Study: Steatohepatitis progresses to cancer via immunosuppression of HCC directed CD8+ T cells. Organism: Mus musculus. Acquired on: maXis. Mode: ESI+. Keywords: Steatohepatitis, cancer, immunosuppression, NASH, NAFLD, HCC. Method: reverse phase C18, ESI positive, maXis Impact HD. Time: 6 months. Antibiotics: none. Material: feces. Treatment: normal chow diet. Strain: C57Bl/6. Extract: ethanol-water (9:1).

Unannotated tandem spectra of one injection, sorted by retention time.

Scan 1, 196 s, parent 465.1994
strong (>30%): 465.1974
medium (5-30%): 86.0976 462.2528 463.2566 441.0975 460.2030 116.0683 136.0754 110.0720 385.8701 123.0841 193.1170 175.1139 223.1125 377.1431 462.7322 374.1505 429.8978 324.1284 395.1615 438.6870
weak (<5%): 463.1577 346.1289 139.0515 201.0433 108.0571 288.0776 458.9112

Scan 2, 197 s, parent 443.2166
strong (>30%): 443.2175 86.0984 441.2014 110.0710 116.0702
medium (5-30%): 287.0807 197.1286 326.1971 271.1730 277.1463 284.1945 192.1176 369.2003 215.1016 251.1585 313.1219 344.2201 114.0688 143.1200 436.5270 264.1098 147.0574 149.0589 257.0935 430.5263 259.0740 301.0425 356.1281

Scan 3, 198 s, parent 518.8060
strong (>30%): 509.7979 518.8024 184.1156 86.0974 221.1261 147.1098 120.0755 175.1245 202.1211 498.2599
medium (5-30%): 185.0916 187.1087 373.0863 211.1488 517.2089 194.0889 116.0677 233.1618 517.1724 517.2841 130.0857 212.1039 197.1217 322.1695 311.0892 362.7124 516.2384 472.7861

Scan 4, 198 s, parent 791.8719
strong (>30%): 791.8729
medium (5-30%): 260.1416 715.2731 147.1102 187.0846 569.2482 583.7388 288.1405 333.1852 303.1347 136.0754 271.1960 159.0904 631.0715 630.8176 393.2030 788.3207 325.1044 213.0851 464.1090 592.2880 335.6895 261.1004 432.0239 154.0865 497.0783 786.6487 215.1474

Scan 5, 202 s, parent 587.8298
strong (>30%): 587.8279 187.1438 585.2744 586.3041
medium (5-30%): 201.1166 129.1011 124.0741 586.1177 344.1161 169.1342 84.0798 126.0535 585.7915 229.1190 86.0973 585.8643 202.1135 311.1424 313.1007 354.1902 567.2826 361.0860 130.0822 385.1883 209.0915 228.1245 242.1446 378.1423

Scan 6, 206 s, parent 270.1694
strong (>30%): 270.1684 191.1463 124.0844 252.1694 191.0665 151.1090 159.0775 177.1283 119.0849 154.9893 239.1066 135.1148 204.9948 215.0709
medium (5-30%): 123.0794 161.0462 167.1411 194.0267 97.0644 147.0923 209.1172 137.0543 160.9883 164.1158 215.0533 232.0911 245.0897 252.1223

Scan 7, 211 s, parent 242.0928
strong (>30%): 242.0911
medium (5-30%): 135.1194 175.1223 209.1565 150.0332 147.9251 196.0376 218.0966 180.1557 176.9948 200.0943 219.1186 110.0706 114.0648 137.1091 170.0987 177.9573 156.0289 209.0328 161.1304 207.1015 223.0717 123.0398 159.0809 188.1072
weak (<5%): 193.0115 231.0796 196.0773

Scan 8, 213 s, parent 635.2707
strong (>30%): 305.1477 591.2795 635.2772 592.2914 148.0750
medium (5-30%): 349.1724 633.3155 140.0700 633.2322 217.0873 408.1880 273.1255 305.0808 305.1197 451.2023 450.2021 622.6765 147.0413 175.0302 483.1411 287.1345 287.1145 216.1062 261.1227 341.1768 357.1516 227.1219 306.1494

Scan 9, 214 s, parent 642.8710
strong (>30%): 642.8686
medium (5-30%): 195.0739 640.3311 181.0483 312.1945 254.1074 136.0759 641.3164 200.1376 295.1404 634.3604 315.1580 255.1516 641.3652 212.1072 408.2398 640.2857 640.7115 641.2461 181.0961 493.7262
weak (<5%): 641.1188 364.1838 159.0892 640.8433 323.1791 640.2341 438.1951

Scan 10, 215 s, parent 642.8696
strong (>30%): 642.8688
medium (5-30%): 641.3345 272.1705 181.0479 639.9805 640.2941 312.1971 207.0604 187.1495 295.1447 639.3400 128.0945 120.0838 146.0512 213.1110 599.3821 633.8564 639.8047 212.1035 639.3212 131.1069 184.0944 211.1413 227.1205 259.0964 438.1944 640.3606 641.1605

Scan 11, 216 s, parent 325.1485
strong (>30%): 220.1091 325.1476
medium (5-30%): 309.2183 168.0753 229.0724 307.1339 221.1047 265.1353 292.1411 273.1792 301.6911 315.1759 164.0879 178.0523 283.1815 278.2177 253.1926 107.0507 164.0697 116.0746 202.1033 303.0709 197.8314 236.0496 254.9598 275.0772 323.2014 307.2178

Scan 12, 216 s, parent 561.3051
strong (>30%): 561.3068 120.0796
medium (5-30%): 439.2006 411.1983 207.1092 558.8013 559.3018 274.1136 217.0950 292.1277 440.2041 558.8425 317.1750 166.0914 545.2161 169.0971 342.2144 559.2378 151.0439 233.1612 235.1095 275.1270 444.2557 290.1649 201.1222 515.3331 158.1344 156.0750

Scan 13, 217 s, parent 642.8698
strong (>30%): 642.8650
medium (5-30%): 639.3348 120.0788 181.0488 294.1802 136.0730 641.3242 627.3242 277.1562 123.0418 255.1456 641.2272 637.4624 116.0729 187.1422 217.1130 295.1359 400.1249 555.2990 228.1331 265.1545 299.2250 592.7646 284.2021 623.2906 181.1018 199.1161 211.1431

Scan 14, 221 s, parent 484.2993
strong (>30%): 484.3016
medium (5-30%): 482.2829 345.1410 156.0723 125.0957 233.1247
weak (<5%): 466.3027 188.0683 260.2161 466.3297 322.1246 351.0591 133.0624 299.1644 313.1879 406.2189 110.0699 288.0963 87.0569 349.1303 448.2574 481.3242 236.1148 361.2078 421.6599 472.4934 166.0766 170.0556

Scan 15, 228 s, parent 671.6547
strong (>30%): 671.6498 669.3113 159.0927
medium (5-30%): 669.3881 285.0860 86.0968 130.0641 666.3003 669.2570 633.7847 668.2968 665.6329 667.9622 669.1111 327.1437 335.2233 209.0811 253.0920 667.9057 156.0780 563.2687 530.6631 543.3345 603.4128 271.0902 271.1400 414.1651 606.3098

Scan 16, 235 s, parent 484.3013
strong (>30%): 484.2988
medium (5-30%): 156.0759 482.2654 472.0033 439.2943 84.0465 438.1970 481.5107 138.0901 249.1145 438.2924 171.1146 172.0619 481.3159 332.1682 344.1541 477.7713 159.0955 401.1472 428.1848 441.2758 228.0573 438.9997 157.0593 175.1156 420.1443 481.5745 220.1752

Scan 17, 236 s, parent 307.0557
strong (>30%): 209.1119 271.1606 305.0937 245.0689 95.0864 286.1578 149.1295 160.1318 183.1069 95.0509 260.1490 120.0872 186.1198 254.0452 279.0735 160.9919 253.0692 286.1321 107.0851 152.0825 245.1872 123.1200 237.0682 299.1782 150.0536 279.2029 247.1167 164.0703

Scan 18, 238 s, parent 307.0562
strong (>30%): 263.0784 307.0603 206.0871
medium (5-30%): 281.0883 282.0936 120.0447 205.0739 305.1614 221.0753 207.0907 155.1056 235.0842 217.0776 263.8540 85.0702 249.1838 287.1322 181.1139 262.1475 269.2017 291.0750 130.0642 175.0362 281.0409 159.1128 183.0171 125.1019 269.0343

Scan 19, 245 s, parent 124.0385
strong (>30%): 124.0409 123.0530
medium (5-30%): 124.0870
weak (<5%): 124.1255

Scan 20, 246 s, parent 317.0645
strong (>30%): 317.0624
medium (5-30%): 274.0457 302.0417 315.0824 244.1228 256.2198 149.9780 155.0658 95.0891 293.0775 86.0980 109.0989 292.7199 121.1032 179.0296 189.1632 196.0838 227.0358 275.1220 307.1540 224.2028 243.1845 247.0854 299.2526 290.1058 239.0865 275.1802 114.0610

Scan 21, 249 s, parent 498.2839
strong (>30%): 184.0725 480.2786 462.2707
medium (5-30%): 496.2920 126.0224 161.1294 479.3111 338.1107 133.0966 136.0761 185.0742 441.2353 315.1195 113.1032 177.0498 244.0873 482.2715 187.1037 496.2083 106.0496 211.1402 467.2349 132.0884 494.2759 481.2708 495.3305 282.1470 116.0707

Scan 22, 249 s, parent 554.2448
strong (>30%): 554.2421
medium (5-30%): 536.2435 552.3029 552.2645 518.2214 551.2939 518.3370 551.3426 322.1096 551.7507 501.1451 480.2698 540.2977 217.0830 396.0951 551.2494 304.1310 544.0684 173.1333 255.1528 429.8699 311.1273 513.3183 132.1033 215.1163 400.4071 503.6785 405.6700

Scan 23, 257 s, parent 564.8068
strong (>30%): 564.8104 120.0797 261.1517 233.1660 562.3027
medium (5-30%): 562.2378 86.0968 209.1147 409.2841 524.7316 562.7375 215.1387 294.1796 300.1501 395.1491 433.2212 314.0943 205.0934 240.0945 422.1590 197.1250 514.2394 518.2921 544.3381 121.0882 274.1081 274.1704 119.0761

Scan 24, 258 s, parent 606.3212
strong (>30%): 606.3195 120.0806 86.0979
medium (5-30%): 325.1172 212.1093 600.3130 255.1126 294.1808 466.2260 121.0865 259.0957 125.0716 195.0765 594.9651 595.6370 187.1062 382.1014 587.2133 602.2238 604.5338 286.1687 587.2934 247.0944 498.4748 433.2494 448.2452 578.3558 554.2648

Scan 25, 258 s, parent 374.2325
strong (>30%): 374.2318
medium (5-30%): 149.1302 260.1869 135.1161 137.1315 179.1485 336.1456 147.1155 372.1789 354.7389 298.2270 117.0704 283.1305 81.0776 88.0757 105.0737 261.2114 202.0906 257.1445 261.1754 130.0582 143.0890 95.0905 97.0134 240.0913 360.1802 149.1012 185.1305

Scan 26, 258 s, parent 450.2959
strong (>30%): 450.2930
medium (5-30%): 448.2784 404.2914 447.2704 156.0758 448.1945 137.0604 325.1111 110.0680 132.0831 203.0641 433.1810 387.2411 316.2650 147.1134 134.0255 257.0358
weak (<5%): 254.1151 119.0614 250.1353 260.1945 448.2285 340.7305 436.0768 448.1245 306.1164 130.1054 211.0962

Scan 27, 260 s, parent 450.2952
strong (>30%): 450.2984 448.2715
medium (5-30%): 447.2784 404.2950 137.0579 265.0805 431.3073 253.1861 136.0602 359.2466 439.7956 354.2534 378.1187 271.1538 442.6762 373.1943 123.1123 133.0973 135.1080 227.1134 439.7491 259.1156 350.2364 365.6685 387.2701 156.0333 158.1173 198.2415

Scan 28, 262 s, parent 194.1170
strong (>30%): 194.1140 135.0422
medium (5-30%): 99.0364 169.9886 185.0473 160.0802 131.9514 136.9096 136.0470

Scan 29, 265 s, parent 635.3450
strong (>30%): 387.1914 635.3427
medium (5-30%): 511.2698 589.2928 339.1343 358.1552 388.1931 603.2849 465.2294 466.2299 510.2544 340.1345 633.2958 358.1893 359.1567 307.1665 298.1284 406.2068 633.6740 604.2944 313.1558 357.1489 309.1237 392.2069 456.2978 464.2091 327.1676 347.1900

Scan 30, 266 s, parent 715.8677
strong (>30%): 715.8693
medium (5-30%): 441.2103 120.0816 346.1262 149.0578 507.2781 391.2095 208.0883 443.2230 519.2979 217.1300 597.2010 159.0891 202.1316 348.1875 373.2318 271.0566 287.2096 546.6749 714.2791 363.1869 383.1469 567.2056 656.0711 171.1207 545.4704 618.3350 185.1325
